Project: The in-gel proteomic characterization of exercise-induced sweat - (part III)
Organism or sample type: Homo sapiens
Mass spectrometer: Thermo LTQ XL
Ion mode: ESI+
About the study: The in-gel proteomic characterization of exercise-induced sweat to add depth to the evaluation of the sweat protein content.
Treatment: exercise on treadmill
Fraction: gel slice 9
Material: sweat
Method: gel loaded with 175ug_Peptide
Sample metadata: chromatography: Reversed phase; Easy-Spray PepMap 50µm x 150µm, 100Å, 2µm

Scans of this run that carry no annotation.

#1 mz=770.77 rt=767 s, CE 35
498.87   15
566.96   12
633.99   50
634.93   78
655.97   55
656.99   37
674.66   13
675.71   26
676.85   75
723.93   14
734.93   15
751.84   100
752.82   92
770.68   14

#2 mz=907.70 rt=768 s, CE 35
770.69   100
771.84   63
792.68   96
793.76   52
810.13   11
810.91   19
812.78   15
813.69   26
861.48   24
870.66   12
871.50   18
888.72   95
889.82   60
907.66   15

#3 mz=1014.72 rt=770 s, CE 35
742.58   8
828.43   7
877.76   33
878.88   100
881.39   7
896.50   9
899.60   24
900.79   44
918.57   8
920.55   37
929.68   13
995.97   23
996.83   13
1014.60   9

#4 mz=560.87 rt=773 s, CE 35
158.88   14
424.11   6
424.96   36
446.29   6
446.95   8
466.40   19
467.05   48
483.78   3
516.73   3
524.68   4
540.92   5
542.74   100
543.82   4
560.93   12

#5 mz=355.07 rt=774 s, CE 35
266.99   100
284.84   14
336.83   8
338.92   5
354.75   2

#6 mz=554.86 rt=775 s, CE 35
417.98   13
419.01   20
424.81   8
440.35   19
441.16   22
460.33   36
461.01   60
510.54   9
518.75   8
534.84   15
536.11   51
536.87   100
537.87   13
554.75   13

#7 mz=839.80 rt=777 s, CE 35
430.90   27
566.78   21
567.80   8
702.75   100
703.75   67
724.75   49
725.73   55
743.72   8
745.78   46
763.37   8
803.52   8
820.58   34
821.66   77
839.63   10

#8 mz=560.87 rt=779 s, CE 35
159.02   18
424.82   52
446.98   13
466.38   23
467.00   55
484.70   5
502.72   5
524.56   3
539.86   3
540.69   10
541.82   19
542.83   100
543.87   10
560.71   15

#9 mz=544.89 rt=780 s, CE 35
158.97   22
407.83   4
408.93   11
430.90   32
450.12   5
450.99   29
451.80   4
468.61   4
508.82   12
524.82   6
526.23   21
526.87   100
527.74   5
544.66   8

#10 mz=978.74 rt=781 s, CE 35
560.86   25
696.74   10
841.62   37
842.68   100
860.49   9
863.74   21
864.78   17
881.45   8
882.55   5
883.93   8
884.67   14
959.76   9
960.69   36
978.55   10

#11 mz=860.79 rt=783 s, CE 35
588.72   13
724.00   44
724.82   67
742.26   8
745.16   14
745.81   54
746.74   68
765.84   13
766.68   23
776.04   12
824.79   10
842.17   76
842.85   100
860.60   15

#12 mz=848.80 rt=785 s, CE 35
430.94   15
576.85   38
711.59   21
712.82   100
733.93   40
734.76   70
752.14   14
752.86   8
753.98   13
754.85   22
801.88   9
802.68   8
829.83   36
830.69   77

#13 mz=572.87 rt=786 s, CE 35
436.01   5
436.98   47
458.47   18
459.11   44
477.91   6
478.93   29
487.56   4
496.31   5
534.90   4
536.83   17
552.80   14
554.09   25
554.90   100
572.91   17

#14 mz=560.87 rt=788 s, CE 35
158.90   12
423.76   7
424.89   60
446.82   15
465.13   5
466.76   90
484.12   5
484.99   5
524.84   11
540.84   11
542.14   32
542.84   100
544.08   5
560.71   23

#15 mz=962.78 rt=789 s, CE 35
560.94   3
690.93   4
826.24   16
826.88   100
844.53   4
848.80   8
868.05   5
868.75   22
916.25   2
942.83   2
944.72   10

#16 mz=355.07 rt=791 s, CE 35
267.02   100
284.92   12
336.88   9
339.07   3

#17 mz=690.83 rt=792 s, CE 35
502.96   4
553.73   9
554.81   24
572.07   5
576.84   13
595.45   4
596.86   100
614.50   12
644.71   4
654.27   4
671.22   4
672.05   13
672.74   32
690.50   5

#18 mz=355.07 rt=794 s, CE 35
267.01   100
284.91   13
336.86   9
339.09   4

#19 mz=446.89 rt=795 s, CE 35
159.06   8
174.94   73
311.02   25
332.31   12
333.02   21
350.94   8
352.97   13
402.83   9
410.92   13
427.18   8
428.09   11
428.86   100
430.00   18
446.90   18

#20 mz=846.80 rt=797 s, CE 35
709.80   44
710.85   68
731.91   52
732.80   100
749.82   14
750.64   19
751.76   23
752.83   43
800.73   6
810.75   7
827.89   49
828.78   75
829.62   8
846.68   13

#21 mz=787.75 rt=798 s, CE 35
515.69   13
650.91   28
651.94   64
672.71   23
673.74   100
691.71   33
692.97   6
693.68   27
724.65   11
741.73   13
751.39   11
769.00   48
769.76   89
787.58   11

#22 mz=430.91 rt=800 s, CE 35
158.88   100
294.95   17
316.78   6
336.96   48
341.02   4
342.00   12
343.10   5
412.70   23
430.77   3

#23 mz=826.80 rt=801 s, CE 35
560.89   5
690.02   30
690.85   100
707.20   5
708.19   11
711.92   15
712.81   30
732.71   37
780.46   5
782.77   4
806.50   5
807.80   16
808.71   32
826.63   6

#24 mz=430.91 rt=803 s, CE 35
158.89   100
294.91   19
316.97   4
336.12   4
336.94   41
340.90   4
342.03   10
343.01   5
411.28   2
412.76   20
430.84   3

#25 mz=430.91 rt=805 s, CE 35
158.96   100
294.83   21
316.95   2
336.25   3
336.94   42
341.15   4
342.11   11
343.07   5
411.94   4
413.00   20
430.86   4

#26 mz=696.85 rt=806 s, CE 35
560.83   100
578.18   2
582.71   8
602.80   19
620.63   2
677.94   2
678.79   13
696.78   2

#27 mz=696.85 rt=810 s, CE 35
560.86   100
582.85   6
601.25   2
602.08   3
602.77   17
620.75   3
660.74   2
678.76   15
696.84   4

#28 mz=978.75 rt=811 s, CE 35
560.76   48
696.86   18
841.84   38
842.83   100
845.79   12
860.04   12
863.10   16
863.85   13
864.70   34
884.09   11
884.75   28
960.48   33
961.38   9
978.76   17

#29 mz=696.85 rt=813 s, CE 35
560.82   100
582.82   6
602.77   21
620.61   2
677.98   4
678.83   10
696.96   3

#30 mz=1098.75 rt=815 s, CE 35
690.76   4
816.75   2
826.32   6
826.95   12
924.70   2
962.04   25
962.72   100
983.46   5
984.48   14
1004.61   9
1051.46   3
1079.93   3
1080.65   4

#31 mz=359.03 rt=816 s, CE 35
222.84   5
264.87   5
268.03   6
269.05   9
270.09   10
271.06   5
296.99   3
314.85   4
327.06   4
339.17   6
340.90   100
341.85   6
342.97   4
358.78   8

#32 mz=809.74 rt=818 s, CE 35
536.94   8
672.74   45
673.73   54
694.62   34
695.74   83
712.68   10
713.73   18
714.61   15
715.80   35
773.85   11
790.82   67
791.70   100
792.59   11
809.93   8

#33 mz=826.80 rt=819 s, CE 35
560.85   6
689.76   12
690.83   100
707.73   8
708.59   6
711.76   14
712.79   28
732.23   7
732.84   27
780.55   8
790.99   4
807.98   23
808.71   29
826.65   7

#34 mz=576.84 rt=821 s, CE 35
439.94   11
440.89   22
461.89   19
462.88   42
480.81   10
482.14   15
482.83   39
500.86   7
532.95   7
540.79   12
558.13   44
558.89   100
559.75   11
576.85   11

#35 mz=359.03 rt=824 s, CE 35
222.92   7
260.67   2
264.88   7
267.95   4
269.15   9
270.13   11
271.02   4
278.78   4
327.09   3
338.77   2
340.90   100
341.82   4
359.11   7

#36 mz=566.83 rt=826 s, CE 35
430.84   100
451.87   2
452.82   17
470.70   4
472.26   7
473.03   28
530.94   4
547.92   16
548.82   52
549.76   4
566.83   9

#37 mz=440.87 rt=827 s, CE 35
158.97   58
253.02   4
305.11   4
325.92   24
326.73   8
346.96   26
404.26   5
410.97   5
421.06   17
422.05   88
422.82   100
423.79   15
439.27   8
440.89   15

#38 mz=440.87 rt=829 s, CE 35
158.94   57
303.88   8
305.09   7
325.82   22
327.00   11
346.01   5
346.81   32
354.99   6
395.53   7
421.40   41
422.14   55
422.92   100
423.86   11
440.82   15

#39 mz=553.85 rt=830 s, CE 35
159.01   7
416.92   15
418.02   12
438.98   16
439.94   12
458.98   23
460.04   20
461.14   7
517.68   14
532.66   7
535.18   63
535.85   100
536.75   27
553.78   31

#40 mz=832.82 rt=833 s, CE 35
425.01   4
560.95   9
696.70   100
717.70   3
718.74   20
736.80   2
738.69   20
813.78   7
814.71   18
815.75   2
832.80   2

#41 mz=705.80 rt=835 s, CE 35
568.88   42
569.86   38
590.91   62
591.92   40
609.88   16
611.08   29
611.88   58
612.89   8
620.76   10
659.78   9
669.72   12
686.93   75
687.78   100
705.61   14

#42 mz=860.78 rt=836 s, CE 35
723.73   20
724.73   69
745.57   69
746.63   80
763.69   8
764.71   14
765.74   9
766.77   17
775.59   19
813.69   8
824.92   9
841.65   21
842.64   100
860.77   10

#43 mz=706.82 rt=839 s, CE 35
498.99   12
569.94   17
570.93   45
592.11   17
592.91   100
610.81   7
611.82   7
612.80   59
620.92   7
630.42   13
678.77   5
687.71   21
688.69   58
706.55   8

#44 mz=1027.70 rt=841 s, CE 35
696.98   7
756.86   19
891.74   100
892.69   96
912.93   19
913.82   40
914.68   62
932.52   8
933.59   23
934.50   51
982.60   6
992.58   10
1010.38   51
1027.63   12

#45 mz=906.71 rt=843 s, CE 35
769.67   49
770.71   92
788.30   10
791.65   60
792.66   76
809.84   9
810.71   10
811.74   12
812.71   28
860.23   8
869.95   13
887.72   58
888.61   100
906.61   23

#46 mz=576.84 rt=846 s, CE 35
440.00   8
441.01   23
462.01   14
462.79   43
480.76   9
481.89   12
482.83   50
491.75   5
535.75   7
556.73   12
557.96   18
558.72   100
559.72   12
576.77   28

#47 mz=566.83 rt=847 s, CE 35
378.82   2
430.84   100
452.79   17
470.64   2
472.75   34
490.78   4
547.08   4
547.89   12
548.81   41
549.72   5
566.78   4

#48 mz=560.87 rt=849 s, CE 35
158.91   11
424.88   37
445.73   8
446.90   16
464.89   7
465.97   8
466.83   80
484.24   7
523.94   6
524.93   6
541.77   17
542.79   100
543.69   16
560.71   19

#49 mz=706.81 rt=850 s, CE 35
499.02   5
569.66   11
570.89   31
591.93   17
592.92   100
611.69   6
612.29   8
612.90   57
621.89   6
630.83   6
670.58   8
688.02   18
688.89   36
706.72   8

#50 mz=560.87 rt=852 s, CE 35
159.05   10
424.85   43
446.18   5
446.96   21
466.34   15
466.95   69
484.50   10
516.00   5
524.54   7
540.78   5
542.20   36
542.91   100
543.92   13
560.71   17

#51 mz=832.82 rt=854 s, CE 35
424.96   3
431.08   3
561.00   9
696.67   100
717.66   5
718.77   21
736.11   3
738.28   4
738.94   16
796.88   3
813.81   7
814.73   21
815.81   2
832.70   4

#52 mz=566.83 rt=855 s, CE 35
430.90   100
451.92   4
452.90   17
472.04   4
472.94   27
530.96   4
548.07   16
548.87   41
549.87   5
566.85   6

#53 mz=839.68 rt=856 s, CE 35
430.96   19
566.90   20
702.74   100
703.77   39
724.77   47
725.83   53
743.51   10
744.64   14
745.64   20
793.89   6
819.93   6
820.87   46
821.76   33
839.53   7

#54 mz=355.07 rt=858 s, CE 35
266.94   100
284.92   9
336.80   9
339.01   3

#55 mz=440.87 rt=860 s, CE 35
158.96   40
303.93   4
304.91   4
325.95   17
326.99   7
346.78   18
396.94   4
403.79   6
404.88   4
420.58   7
421.86   78
422.83   100
423.80   21
440.72   12

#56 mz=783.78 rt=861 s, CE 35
646.81   64
647.80   36
668.06   12
668.72   63
669.71   85
687.05   10
688.72   21
689.82   54
698.65   10
746.95   17
747.89   14
764.66   77
765.69   100
783.71   13

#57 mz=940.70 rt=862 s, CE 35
803.84   50
804.76   89
810.80   13
825.45   23
826.18   32
826.79   23
843.74   17
844.56   12
846.56   53
902.05   10
904.67   34
921.63   34
922.58   100
940.98   23

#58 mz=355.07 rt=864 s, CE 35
266.92   100
284.40   2
285.09   11
336.86   11
338.98   4
354.92   2

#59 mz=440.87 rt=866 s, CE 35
158.89   40
304.00   8
304.92   5
325.89   28
326.96   11
345.66   5
346.77   24
354.99   8
419.71   6
421.17   17
421.91   95
422.90   100
423.83   17
440.73   18

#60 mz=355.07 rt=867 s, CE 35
266.99   100
284.88   13
336.81   8
339.04   5

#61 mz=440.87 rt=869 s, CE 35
159.01   30
304.65   9
325.79   16
326.88   10
346.77   27
354.93   7
360.72   4
397.14   3
398.85   5
421.13   7
421.87   53
422.83   100
423.93   16
440.78   7

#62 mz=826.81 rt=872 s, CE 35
560.89   5
689.75   25
690.74   100
708.25   6
711.79   26
712.75   30
730.04   4
732.80   23
763.88   4
780.70   8
790.75   4
807.59   21
808.72   35
826.61   8

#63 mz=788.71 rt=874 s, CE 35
651.86   90
652.87   93
673.70   100
674.76   74
691.75   32
692.61   22
693.85   28
694.94   36
742.90   14
744.24   14
751.82   18
752.82   27
769.94   70
770.85   90

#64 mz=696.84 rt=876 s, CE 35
560.22   8
560.91   100
577.92   4
582.02   4
582.95   12
602.70   26
611.64   3
677.86   3
678.75   18
679.68   2
696.59   5

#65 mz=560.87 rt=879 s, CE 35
158.87   6
424.18   9
424.94   33
434.59   4
445.95   7
447.05   21
464.69   6
466.76   100
515.00   5
524.87   12
542.09   24
542.87   95
543.72   11
560.99   10

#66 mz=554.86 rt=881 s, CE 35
409.22   6
417.89   9
419.03   13
440.15   7
440.97   19
460.34   14
460.95   55
478.52   9
518.67   12
535.01   6
536.19   24
536.85   100
537.76   13
554.65   20

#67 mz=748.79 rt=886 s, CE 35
544.81   15
612.01   46
612.90   96
633.75   35
634.76   62
653.93   21
654.88   62
702.71   19
713.04   12
729.22   14
730.01   73
730.73   100
731.46   18
748.73   15

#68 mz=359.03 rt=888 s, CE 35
222.95   6
264.68   4
265.40   2
269.07   9
270.00   9
271.10   6
278.99   7
314.73   2
322.84   4
327.04   6
338.99   6
340.95   100
341.90   4
358.81   10

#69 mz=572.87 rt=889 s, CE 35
436.96   56
458.84   39
476.91   6
478.15   10
478.88   35
487.99   5
496.49   6
526.77   8
535.01   9
552.77   6
554.13   17
554.80   100
555.80   16
573.15   9

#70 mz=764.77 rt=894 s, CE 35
560.88   46
627.96   48
628.77   67
649.92   62
650.79   74
669.79   20
670.78   57
688.42   12
710.20   10
728.21   32
745.82   99
746.77   100
747.59   12
764.69   29

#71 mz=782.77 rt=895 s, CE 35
560.96   7
645.69   100
646.74   41
667.75   57
668.85   42
687.74   13
688.74   24
696.80   19
706.41   7
746.49   15
762.46   8
763.89   39
764.77   48
766.01   10

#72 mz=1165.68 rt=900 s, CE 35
849.07   18
892.46   17
893.45   25
962.78   26
1028.77   66
1029.69   85
1050.45   73
1051.41   100
1068.77   18
1089.65   18
1129.04   16
1146.14   22
1147.01   31
1147.81   24

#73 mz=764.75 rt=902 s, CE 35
560.86   38
627.80   33
628.93   53
649.75   48
650.77   54
669.85   27
670.84   50
678.75   11
718.64   10
719.90   13
745.84   90
746.79   100
747.76   17
764.68   15

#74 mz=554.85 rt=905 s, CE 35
409.17   38
418.81   23
439.91   9
440.83   13
459.94   10
460.94   49
478.70   8
510.24   15
511.11   8
518.83   10
536.01   25
536.81   100
537.84   16
554.88   14

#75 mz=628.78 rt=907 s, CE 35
424.90   29
491.78   47
492.86   47
513.92   51
514.90   37
533.77   32
534.89   68
566.31   11
591.95   13
592.82   37
609.29   26
609.94   92
610.84   100
628.70   19

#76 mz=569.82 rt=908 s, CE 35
432.91   18
433.82   9
454.91   43
455.81   27
472.84   13
474.97   19
475.83   19
476.93   9
493.89   8
533.89   10
551.03   70
551.84   100
552.72   16
569.64   24

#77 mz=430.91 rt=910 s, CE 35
158.94   88
165.05   3
294.90   21
316.93   8
336.89   100
341.00   9
342.07   16
343.14   11
358.78   3
359.69   4
412.18   10
412.92   39
413.94   4
430.77   5

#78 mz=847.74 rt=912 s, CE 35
710.68   40
711.77   33
732.58   47
733.62   100
750.95   9
751.99   12
753.01   19
753.79   21
784.20   9
800.90   8
810.73   9
811.66   11
828.75   40
829.65   94

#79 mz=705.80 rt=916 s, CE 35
568.87   24
569.81   33
590.94   43
591.98   48
609.24   10
610.61   16
611.68   69
629.72   10
667.80   11
684.95   10
687.01   71
687.84   100
688.77   11
705.74   12

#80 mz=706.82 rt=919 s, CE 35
569.80   11
570.79   32
592.03   19
592.94   100
612.78   61
630.44   10
634.47   8
660.79   6
670.04   6
670.81   9
687.34   11
688.69   83
689.67   12
706.75   9

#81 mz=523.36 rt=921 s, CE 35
267.22   11
377.20   37
386.87   7
395.39   100
409.01   7
428.88   11
429.93   6
446.95   3
478.91   3
486.93   6
487.77   2
502.92   3
504.86   35
505.80   26

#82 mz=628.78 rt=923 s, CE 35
424.91   32
491.82   17
492.84   20
513.53   27
514.80   47
533.97   22
534.91   59
543.79   7
584.85   8
591.86   17
592.73   14
609.78   89
610.83   100
611.74   10

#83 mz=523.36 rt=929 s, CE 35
267.17   11
377.39   40
386.97   7
395.24   100
408.80   3
428.87   7
429.84   7
487.00   3
504.91   35
505.86   12

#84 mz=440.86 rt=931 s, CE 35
158.95   45
325.92   15
326.89   5
345.93   4
346.85   29
396.59   7
399.10   5
399.94   4
404.13   6
405.08   8
421.75   82
422.85   100
423.77   18
440.93   11

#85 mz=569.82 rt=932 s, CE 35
432.91   18
434.00   7
454.84   33
455.81   23
472.77   12
474.88   15
475.88   23
523.98   7
533.74   7
550.10   10
551.14   56
551.90   100
552.80   6
569.70   15

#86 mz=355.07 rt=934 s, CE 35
260.90   2
266.98   100
285.01   11
336.81   14
339.09   5
354.82   3

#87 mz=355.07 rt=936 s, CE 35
266.94   100
284.82   15
336.95   10
339.15   5

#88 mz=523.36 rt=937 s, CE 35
267.27   12
377.28   30
386.93   3
395.29   100
408.82   3
428.83   9
429.95   6
478.92   3
486.87   4
504.81   23
505.74   16

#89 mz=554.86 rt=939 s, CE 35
409.16   72
419.10   22
440.13   10
440.96   22
459.85   10
460.72   53
478.63   10
510.25   37
511.12   12
519.08   11
534.93   13
536.01   43
536.82   100
537.77   16

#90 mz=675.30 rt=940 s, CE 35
538.86   13
539.64   19
561.26   100
562.08   3
577.05   3
578.71   6
580.57   14
581.46   54
599.12   3
616.53   3
638.66   10
655.85   4
656.85   44
657.82   19

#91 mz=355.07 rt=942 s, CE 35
260.76   2
266.95   100
284.86   12
336.86   12
337.89   2
339.06   5
354.80   2
